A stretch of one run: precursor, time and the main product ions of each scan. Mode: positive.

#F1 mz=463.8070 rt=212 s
72.946 59
91.010 146
148.955 47
151.047 84
166.953 45
167.904 43
173.124 61
223.090 103
225.125 70
227.190 89
269.020 34
299.035 54
342.949 214
345.275 43
347.748 36
358.802 72
359.185 205
359.986 88
360.425 87
360.980 999
378.115 47
391.779 35
407.711 117
425.485 45
426.012 156
431.005 428
447.344 34
453.863 69

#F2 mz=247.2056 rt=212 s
56.948 157
58.966 125
69.094 195
97.078 102
99.972 206
107.013 136
109.045 256
115.042 227
116.090 180
121.084 183
130.989 134
132.976 98
144.958 89
147.159 126
149.029 195
159.002 159
163.051 240
165.012 117
167.986 121
172.908 102
187.055 167
191.066 126
201.076 237
204.235 118
210.869 106
224.036 999
228.773 89
229.186 257

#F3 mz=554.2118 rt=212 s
72.982 143
90.959 140
166.851 225
168.897 136
177.180 169
221.146 303
222.133 176
223.095 764
224.999 417
226.066 168
226.981 468
229.044 208
239.049 261
240.296 285
241.051 999
242.133 156
243.051 172
296.180 151
297.157 276
300.778 205
301.883 155
314.907 160
355.052 822
356.803 167
358.856 155
371.297 170
413.438 139
514.283 243

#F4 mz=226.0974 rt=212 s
54.975 999
56.930 45
69.046 53
73.017 186
81.014 25
84.971 32
91.010 28
95.096 56
107.063 29
109.106 44
121.078 31
123.090 53
135.072 27
149.034 42
209.110 139

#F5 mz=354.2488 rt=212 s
58.935 497
85.043 154
87.070 999
88.987 133
98.916 139
100.100 251
101.075 267
103.105 490
117.085 172
123.038 99
128.988 84
129.898 92
148.986 83
158.883 92
174.948 142
186.885 125
195.980 76
213.166 77
221.236 84
227.015 129
265.813 83
291.200 83
296.053 166
301.300 101
309.038 108
325.881 78
336.138 82
337.348 111

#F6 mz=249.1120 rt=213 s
54.967 476
56.930 223
58.914 327
68.987 625
69.939 341
71.072 181
78.980 554
81.111 962
85.964 162
87.007 153
87.950 572
91.022 431
99.040 247
118.072 147
119.150 591
132.936 299
143.936 209
148.110 243
162.125 574
164.130 200
168.044 146
190.156 146
193.949 999
206.041 338
208.151 288
226.944 394
232.072 629
235.251 202

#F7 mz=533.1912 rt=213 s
72.978 207
91.044 167
133.024 105
149.056 342
167.022 189
167.972 146
217.029 83
221.155 773
221.911 434
225.016 566
225.945 257
226.260 120
226.977 116
227.876 113
228.889 78
239.053 999
240.031 431
295.138 134
296.203 70
299.049 326
300.020 333
313.739 96
314.321 82
347.358 67
384.166 87
387.098 82
393.107 81
449.523 193

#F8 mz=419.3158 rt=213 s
71.105 365
72.085 126
85.095 177
113.076 44
149.003 145
149.957 130
158.147 43
163.016 66
169.113 61
171.155 999
172.128 918
173.992 73
178.917 47
201.819 68
206.958 60
209.155 41
221.237 78
279.139 59
300.158 67
321.102 45
330.683 71
336.205 48
350.763 43
352.185 49
361.286 106
365.105 49
393.323 67
403.352 78

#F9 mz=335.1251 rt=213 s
56.998 214
82.900 77
85.012 456
97.072 79
104.937 48
120.986 105
134.969 118
145.914 87
148.978 999
162.990 55
164.953 186
167.062 58
171.091 53
175.104 60
183.115 109
187.072 84
206.034 62
220.949 52
226.950 49
228.935 61
233.087 80
271.075 44
274.984 57
281.011 79
282.091 51
296.890 61
306.993 62
317.340 168

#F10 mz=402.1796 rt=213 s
72.978 124
91.028 148
99.012 999
100.022 347
149.005 199
149.891 94
156.846 66
166.926 241
167.963 90
171.216 228
185.126 134
221.021 318
222.079 514
225.065 805
226.036 815
227.107 91
228.143 89
239.037 492
240.077 573
282.007 97
295.116 137
296.034 850
298.907 85
300.084 433
313.018 87
313.940 125
314.333 88
385.176 79

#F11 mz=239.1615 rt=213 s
57.025 254
58.943 165
69.025 126
71.026 76
72.977 350
81.058 166
85.036 75
88.950 195
90.960 720
95.031 218
97.113 160
104.990 475
109.112 138
111.145 91
119.082 157
122.956 275
133.108 132
137.088 97
149.042 112
150.981 84
155.139 82
160.933 80
163.036 136
175.015 88
179.042 96
193.001 98
221.098 999
221.999 77

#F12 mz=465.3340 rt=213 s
142.947 166
148.953 166
167.085 137
168.189 218
223.100 247
226.125 125
285.785 133
301.080 200
314.992 180
323.738 162
334.073 278
343.177 147
343.849 203
344.281 260
351.007 194
357.903 139
359.212 439
359.957 977
360.734 206
361.127 177
361.779 999
362.224 699
406.368 140
412.090 151
430.061 213
431.215 256
431.947 644
432.250 259

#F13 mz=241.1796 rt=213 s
54.924 348
56.946 999
58.959 129
67.018 119
68.915 303
83.035 309
90.989 236
93.071 148
95.109 328
97.085 389
105.067 468
107.077 153
109.144 498
111.092 163
112.970 160
119.143 142
123.106 262
124.984 151
135.058 175
159.102 187
167.027 113
180.975 145
185.011 269
196.966 118
199.243 139
205.155 167
213.063 280
223.180 494

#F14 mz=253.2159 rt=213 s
68.970 195
71.033 125
81.049 307
84.949 253
89.014 113
95.082 429
97.057 455
98.938 999
106.985 149
109.100 238
113.087 140
121.009 121
123.074 324
135.059 160
141.036 860
147.050 128
151.177 155
158.936 118
175.040 185
177.167 120
179.111 387
193.068 121
195.024 129
196.969 813
198.973 119
225.176 134
228.882 477
235.187 190

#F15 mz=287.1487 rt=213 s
54.925 100
56.927 208
62.902 126
65.015 81
68.975 493
71.090 69
81.087 152
82.954 72
85.998 73
95.010 131
98.971 999
111.082 659
117.081 68
121.073 91
125.130 117
160.854 117
161.978 202
163.135 73
187.033 111
197.133 94
214.881 88
217.956 79
219.935 77
226.284 101
226.932 75
229.049 76
269.154 320
270.130 79

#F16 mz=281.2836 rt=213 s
57.015 560
66.899 110
68.884 202
71.042 144
73.067 493
81.057 271
83.049 179
95.036 271
97.010 231
100.974 103
107.090 109
109.036 213
111.137 111
113.007 183
122.952 232
132.997 100
135.097 157
147.090 141
149.036 327
149.980 265
150.930 381
153.109 98
165.051 119
177.131 144
235.060 122
262.841 206
265.001 525
266.950 999

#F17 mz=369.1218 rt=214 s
57.004 261
71.044 262
73.015 766
74.076 194
84.017 91
90.999 740
91.990 309
100.982 384
102.014 124
111.036 739
112.092 344
129.045 907
130.033 286
147.048 552
148.033 206
148.955 85
150.038 142
151.054 128
166.947 215
168.033 94
168.914 135
269.791 72
284.931 355
286.023 999
300.090 164
301.275 170
302.015 195
356.047 398

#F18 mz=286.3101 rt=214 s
57.017 999
69.014 320
70.973 471
85.067 376
88.904 223
99.109 481
106.922 234
109.079 209
111.071 274
112.005 187
125.022 298
142.915 180
145.136 373
153.032 262
159.966 544
160.898 227
163.077 590
167.136 216
198.126 216
205.085 368
209.182 194
212.007 245
216.994 832
219.002 743
223.055 199
233.099 205
244.882 545
269.769 233

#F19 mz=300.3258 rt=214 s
57.040 999
68.953 178
69.992 254
70.971 186
72.040 123
81.031 143
84.076 185
86.049 185
87.973 140
89.018 468
98.985 175
109.063 247
111.082 428
123.140 240
125.091 143
139.027 270
163.959 112
181.187 161
200.902 218
201.882 208
214.994 169
219.101 149
226.146 169
265.039 442
276.711 109
282.099 841
282.877 213
284.251 126

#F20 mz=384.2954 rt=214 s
57.052 641
86.959 302
95.039 409
97.122 298
102.107 294
111.123 447
117.049 431
122.910 755
129.056 383
138.084 307
139.020 367
145.021 387
174.983 601
177.064 426
184.058 774
201.825 381
209.107 340
218.783 278
230.259 277
234.826 292
240.239 392
243.066 999
259.802 273
309.981 316
331.330 259
348.937 291
366.153 682
367.413 372

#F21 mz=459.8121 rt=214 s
73.072 264
91.002 240
92.004 130
132.875 150
149.099 340
149.998 255
166.886 300
167.909 216
210.222 117
221.156 507
222.162 371
225.020 999
226.038 713
227.235 128
227.981 171
238.803 220
239.148 392
239.942 576
281.910 376
295.981 229
299.066 241
299.912 347
313.956 130
370.085 148
403.852 152
414.192 116
421.801 194
440.033 199

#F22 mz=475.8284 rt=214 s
73.041 158
91.012 72
149.002 589
166.995 462
169.156 28
209.229 20
221.071 838
222.827 23
223.157 23
225.007 999
226.973 173
228.917 35
238.020 28
239.063 966
281.095 186
285.152 40
294.989 445
295.321 352
299.038 779
312.963 112
313.293 57
354.991 135
369.038 860
369.700 41
386.996 22
417.403 27
441.217 23

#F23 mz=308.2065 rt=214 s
58.928 999
69.027 260
70.967 259
85.095 289
90.884 257
91.962 195
95.132 231
99.067 272
115.074 508
121.062 786
124.073 326
128.945 563
143.076 201
162.932 206
170.878 214
171.990 227
180.832 230
185.008 282
213.098 556
214.236 405
216.900 195
218.210 295
218.963 223
249.157 383
262.299 197
285.241 250
290.023 274
290.986 319

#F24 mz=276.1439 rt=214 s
55.030 37
57.005 334
66.965 40
80.896 42
109.030 63
119.039 35
121.013 30
122.882 29
131.162 30
133.149 154
135.017 39
137.027 56
149.010 41
157.037 357
159.029 256
161.034 133
170.966 140
172.926 54
175.115 63
177.189 73
179.136 110
182.981 113
193.052 59
201.198 49
203.226 59
221.050 241
235.170 999
259.018 60

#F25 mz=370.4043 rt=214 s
57.013 77
72.977 95
73.958 33
83.003 45
91.047 51
95.039 25
99.106 32
109.111 26
111.004 24
127.149 23
149.015 578
150.005 549
164.800 24
167.087 585
168.021 406
225.016 29
233.756 33
280.982 58
282.026 155
283.837 65
284.286 43
298.967 352
299.352 78
299.971 999
301.799 34
326.987 35
328.141 132
353.279 25

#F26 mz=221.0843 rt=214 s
54.924 21
56.984 36
72.998 134
74.021 24
74.962 49
91.072 130
91.985 23
93.044 90
95.114 35
105.063 20
107.059 28
109.074 27
121.082 35
123.009 29
135.051 25
149.018 999
163.172 27
166.924 22
177.053 77
205.189 33
209.038 61

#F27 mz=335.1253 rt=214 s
57.048 621
59.889 394
80.912 376
90.929 828
97.033 656
108.996 368
115.050 341
118.873 411
149.061 796
160.985 825
161.923 344
171.115 512
199.797 378
209.931 341
216.969 377
217.862 410
224.194 621
237.875 372
240.897 496
244.017 410
265.197 667
289.923 427
293.938 351
301.238 999
306.172 443
308.272 392
318.075 652
319.078 628

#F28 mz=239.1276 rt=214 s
44.938 388
56.972 302
58.939 108
69.022 95
73.045 275
81.045 159
83.100 92
85.030 126
89.029 386
91.050 790
94.951 249
97.016 169
104.959 393
107.030 114
109.124 108
111.136 92
121.100 182
123.056 287
133.103 170
137.146 131
147.156 74
163.038 168
164.947 145
175.043 76
179.099 114
197.012 83
210.908 109
221.169 999

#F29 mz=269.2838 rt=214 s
54.897 282
56.974 136
68.975 95
71.066 84
81.062 77
83.062 78
85.025 49
95.029 56
97.093 88
99.057 999
107.121 32
109.114 36
111.103 49
123.064 69
124.980 63
135.075 43
136.963 20
147.009 25
149.099 53
165.010 41
167.095 20
181.043 30
193.205 28
205.166 26
209.119 24
211.138 35
213.052 38
251.095 56

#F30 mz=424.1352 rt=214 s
56.993 56
74.057 71
99.087 999
101.100 179
120.073 78
135.120 52
157.133 63
161.065 49
181.013 64
229.128 71
237.104 65
240.947 131
250.063 71
287.009 53
306.106 97
311.904 66
325.069 119
334.137 110
337.690 77
343.120 75
352.094 133
352.959 99
370.217 59
372.193 52
377.931 99
400.928 83
406.156 132
419.934 80

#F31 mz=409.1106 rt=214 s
56.955 79
64.897 44
84.948 67
91.026 71
101.127 78
110.911 46
123.094 65
124.944 71
175.153 62
197.005 54
203.045 39
225.083 40
227.137 71
228.940 999
237.144 59
243.070 40
244.265 58
271.057 841
272.817 43
279.973 47
288.082 43
289.143 81
297.078 43
301.712 51
306.841 49
309.126 41
311.102 57
315.873 56

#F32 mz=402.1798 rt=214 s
57.049 371
71.027 594
85.059 182
90.942 179
114.120 226
149.036 682
150.934 398
162.858 188
202.003 240
222.094 317
223.101 357
225.025 303
225.897 874
226.983 999
227.982 535
238.994 200
240.059 603
240.867 371
241.221 294
242.121 392
296.223 297
297.209 253
297.977 830
298.373 259
299.828 348
301.923 406
341.042 185
348.287 172

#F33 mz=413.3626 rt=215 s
71.048 429
83.033 170
85.101 147
97.115 195
99.996 389
101.014 305
111.070 444
114.877 117
128.948 386
135.047 158
171.005 183
189.022 380
200.889 113
210.152 260
213.151 200
257.204 108
262.712 101
267.208 98
275.271 105
284.064 141
286.075 126
301.154 999
309.322 107
313.377 112
324.876 107
331.910 123
341.228 147
395.948 125

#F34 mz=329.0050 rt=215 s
74.065 38
91.105 999
98.932 410
107.131 44
109.016 64
123.049 34
135.030 73
148.974 564
151.083 43
165.081 61
169.010 37
175.921 30
177.196 33
197.235 36
209.137 35
212.979 44
222.105 43
223.080 110
224.939 71
225.826 41
227.192 83
240.112 52
241.085 96
246.130 32
249.103 74
270.779 52
295.163 52
302.276 40

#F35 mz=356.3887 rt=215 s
56.930 331
66.907 86
71.039 141
73.080 676
73.973 295
74.922 120
91.043 639
99.130 81
100.031 133
108.063 177
113.083 82
123.086 76
133.046 74
141.006 90
161.035 402
174.968 74
177.098 174
191.190 72
210.062 145
249.190 339
253.233 79
261.033 79
269.120 242
269.930 156
285.021 236
285.973 999
303.049 104
314.390 71

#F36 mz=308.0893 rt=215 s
57.020 170
59.072 999
90.988 36
101.042 21
113.060 22
117.124 66
120.978 38
123.028 140
206.970 25
213.053 45
263.067 37
291.168 53
291.835 26

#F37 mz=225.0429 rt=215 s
54.955 999
56.943 46
68.999 38
72.964 224
81.051 31
83.039 552
84.942 21
95.085 35
97.086 21
106.996 41
109.040 36
123.050 44
149.147 24
209.117 88

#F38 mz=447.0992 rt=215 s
57.045 194
70.997 261
72.994 142
75.031 32
85.082 268
90.988 183
99.020 345
100.027 92
141.126 25
148.988 999
166.934 256
223.004 59
224.903 63
225.218 31
226.922 59
241.023 36
243.024 28
248.942 30
324.084 29
327.008 51
341.005 36
341.970 34
342.893 51
343.276 54
359.062 183
359.988 100
360.965 570
429.356 43

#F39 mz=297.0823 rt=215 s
54.980 617
56.904 143
60.011 126
70.104 108
72.895 212
74.051 182
80.998 446
85.056 148
87.015 245
89.047 255
91.016 688
92.003 239
99.129 374
103.126 155
107.146 135
115.872 119
123.068 244
133.091 177
141.968 175
158.983 137
164.109 118
226.019 685
227.015 496
227.914 999
259.991 114
279.941 217
282.143 238
283.983 122

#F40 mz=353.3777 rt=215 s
58.958 148
68.983 178
69.998 76
71.026 174
83.030 290
85.030 121
98.968 999
100.019 469
109.061 202
125.143 94
131.159 86
132.890 93
149.067 172
153.049 99
154.934 79
182.914 73
185.131 154
195.247 69
196.059 91
213.257 69
229.951 161
247.979 71
255.283 123
273.200 74
281.012 99
285.213 161
299.182 86
317.354 75

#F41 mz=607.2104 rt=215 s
89.004 169
91.110 136
149.017 165
155.096 139
166.991 406
221.030 633
222.110 153
225.048 847
225.947 281
238.831 147
239.156 999
240.080 236
295.019 252
296.000 389
299.074 364
300.093 204
342.184 140
355.074 138
356.193 133
370.246 238
449.348 286
457.556 156
467.244 137
530.267 129
548.298 180
563.696 166
566.996 127
590.572 289

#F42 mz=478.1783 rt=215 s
72.975 136
91.022 104
149.001 400
149.971 114
150.959 178
167.043 425
168.030 140
169.085 288
221.071 396
221.976 291
222.982 537
224.980 616
226.080 154
227.018 490
239.076 439
239.943 190
241.032 544
283.006 122
294.820 125
295.209 132
297.101 674
299.052 267
299.988 150
300.965 723
313.096 105
315.129 191
368.978 94
371.175 999

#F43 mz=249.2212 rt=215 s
56.924 443
59.000 381
80.946 171
94.960 128
97.002 96
107.140 90
109.071 343
115.071 81
118.124 633
119.055 106
121.132 219
123.060 124
133.090 250
137.004 172
147.057 138
151.144 82
158.935 99
160.075 127
161.038 767
174.876 87
189.237 151
191.024 99
193.103 999
198.016 87
203.154 86
213.093 70
221.030 92
231.015 170

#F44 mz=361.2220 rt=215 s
69.003 71
81.063 101
99.104 232
99.967 206
101.114 162
109.112 78
115.066 86
115.972 72
129.092 337
142.000 81
143.020 135
146.991 105
148.937 82
156.884 77
163.045 184
164.079 132
172.977 72
185.020 171
191.128 87
260.047 108
272.966 164
279.209 82
303.119 73
306.873 109
325.965 88
343.112 212
345.079 80
361.219 999

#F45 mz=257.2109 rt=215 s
55.013 294
56.979 470
71.074 173
81.105 140
82.992 220
84.970 219
94.950 115
97.063 109
99.062 162
105.071 163
107.966 999
109.050 107
121.043 179
122.036 484
123.005 116
135.969 654
137.036 129
142.003 374
161.127 112
169.110 170
172.925 129
182.912 188
184.954 107
196.970 127
199.149 135
211.155 421
229.169 131
239.184 255

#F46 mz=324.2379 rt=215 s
56.981 205
58.931 999
68.979 142
70.997 246
87.022 302
88.037 409
96.890 202
101.113 586
109.025 135
112.970 234
115.153 428
119.955 175
127.112 202
129.020 172
154.972 199
159.098 306
163.823 230
183.918 212
186.079 144
187.911 171
213.999 287
235.098 149
239.875 162
241.971 132
244.234 134
261.163 189
270.935 261
301.233 145

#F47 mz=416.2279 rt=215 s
57.057 53
70.980 53
72.981 151
82.938 41
90.936 163
99.063 47
111.010 63
119.100 999
120.020 553
129.049 65
133.033 34
142.003 40
146.971 39
149.024 49
213.167 29
213.902 25
216.055 112
247.980 40
255.267 46
260.054 24
314.118 38
344.959 88
345.880 252
346.264 65
372.285 50
380.301 30
388.174 38
398.313 43

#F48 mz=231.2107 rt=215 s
54.949 854
56.921 675
68.985 999
70.981 380
81.069 698
86.027 449
95.071 508
97.104 377
101.006 427
105.060 816
119.006 455
121.040 538
129.004 507
131.136 560
132.942 482
137.127 437
144.043 754
145.061 560
147.015 851
157.000 808
160.950 571
171.111 450
175.146 948
185.197 406
187.022 393
195.068 389
202.975 691
213.142 995

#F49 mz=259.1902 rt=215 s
54.958 296
56.941 70
72.965 54
86.058 72
86.907 47
93.022 47
94.034 54
94.973 106
98.891 48
107.122 77
111.074 59
112.842 47
113.150 999
125.130 74
129.871 46
147.071 47
160.098 48
179.090 36
186.104 42
198.229 73
200.037 36
202.206 48
214.201 70
214.848 52
215.971 107
224.152 44
225.017 51
242.035 77

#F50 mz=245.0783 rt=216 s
54.910 438
55.963 85
56.919 122
72.989 153
73.899 88
83.069 490
84.068 405
85.967 155
99.078 678
111.024 111
114.039 147
121.034 166
140.097 94
142.870 88
144.897 518
147.111 106
160.941 687
162.870 999
166.048 118
179.033 111
189.130 149
203.163 101
204.018 806
215.087 86
217.027 506
218.950 255
222.032 993
226.994 87

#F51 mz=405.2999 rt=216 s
57.003 630
69.090 175
71.062 999
85.053 352
93.016 194
98.964 564
128.861 169
149.007 939
166.907 392
222.191 288
223.077 419
223.979 445
224.907 221
225.947 236
226.944 360
228.006 352
241.028 451
242.040 784
296.006 273
297.090 290
298.011 336
298.940 172
299.240 243
301.024 233
301.864 171
309.066 267
315.934 170
369.193 215

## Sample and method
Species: Homo sapiens
Acquired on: Orbitrap Eclipse
Study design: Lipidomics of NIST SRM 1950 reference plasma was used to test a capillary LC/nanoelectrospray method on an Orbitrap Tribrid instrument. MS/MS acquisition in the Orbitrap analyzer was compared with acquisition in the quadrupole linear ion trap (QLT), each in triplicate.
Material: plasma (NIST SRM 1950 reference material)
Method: MS/MS in quadrupole linear ion trap
Project: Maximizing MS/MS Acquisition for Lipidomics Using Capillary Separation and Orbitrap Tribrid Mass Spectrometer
